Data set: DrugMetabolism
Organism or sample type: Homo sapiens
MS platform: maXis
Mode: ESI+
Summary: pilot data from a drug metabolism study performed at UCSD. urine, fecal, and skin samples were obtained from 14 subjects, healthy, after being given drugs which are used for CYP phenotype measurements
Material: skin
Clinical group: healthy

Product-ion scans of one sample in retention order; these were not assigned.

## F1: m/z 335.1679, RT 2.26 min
137.0528 (7); 145.0828 (5); 150.0592 (6); 167.0726 (11); 191.0699 (4); 217.0864 (4); 225.0677 (4); 303.1416 (56); 304.1494 (9); 335.1678 (100)

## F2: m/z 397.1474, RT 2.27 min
209.0757 (7); 213.0921 (5); 223.0717 (5); 225.1095 (12); 235.0895 (8); 323.1366 (5); 353.1243 (5); 395.1160 (7); 395.2007 (8); 397.1487 (100)

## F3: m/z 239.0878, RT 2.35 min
93.0566 (11); 125.0148 (11); 125.0955 (9); 134.0484 (11); 151.0740 (10); 163.0755 (24); 165.0866 (16); 221.1163 (17); 223.0922 (11); 239.0887 (100)

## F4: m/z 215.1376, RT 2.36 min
129.0691 (32); 130.9638 (63); 137.0930 (43); 139.0726 (100); 155.1086 (74); 163.0723 (35); 169.0882 (42); 193.0536 (45); 198.1485 (78); 199.0584 (45)

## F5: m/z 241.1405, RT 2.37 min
86.0911 (11); 126.0493 (14); 132.0971 (7); 153.0867 (7); 197.1279 (17); 205.1237 (9); 207.1353 (16); 208.8155 (7); 223.1103 (23); 241.1382 (100)

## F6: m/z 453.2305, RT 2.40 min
209.0757 (6); 265.1091 (9); 265.1436 (4); 267.0871 (3); 267.1202 (16); 267.1562 (7); 409.1809 (4); 435.2220 (16); 451.2110 (18); 453.2303 (100)

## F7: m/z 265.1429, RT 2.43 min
159.0786 (52); 159.1216 (54); 173.1423 (43); 187.1094 (100); 188.9842 (43); 190.0554 (56); 203.1044 (45); 209.1190 (45); 249.1102 (93); 261.0652 (78)

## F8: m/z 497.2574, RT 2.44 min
181.0483 (6); 267.1577 (2); 271.0268 (3); 283.1503 (16); 453.2019 (9); 454.2080 (2); 456.2790 (2); 479.2470 (16); 495.2415 (3); 497.2579 (100)

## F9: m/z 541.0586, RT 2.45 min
265.1440 (7); 271.0312 (25); 281.1362 (35); 283.1120 (8); 283.1514 (100); 284.1570 (12); 329.0812 (8); 337.1074 (9); 479.2479 (12); 539.1771 (8)

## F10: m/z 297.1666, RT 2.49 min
123.1121 (5); 133.0631 (7); 159.0807 (5); 177.0906 (5); 202.1040 (5); 279.1216 (9); 279.1632 (9); 281.1478 (5); 295.1517 (18); 297.1663 (100)

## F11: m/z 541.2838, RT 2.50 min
151.0377 (10); 181.0464 (8); 225.1085 (10); 249.1110 (10); 281.1339 (11); 283.1505 (25); 337.1059 (17); 539.1793 (18); 539.2634 (9); 541.2826 (100)

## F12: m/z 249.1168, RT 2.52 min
145.0991 (3); 157.0839 (5); 161.0601 (7); 175.0949 (9); 187.0734 (7); 205.0908 (7); 213.1124 (8); 227.1046 (15); 232.1286 (5); 249.1160 (100)
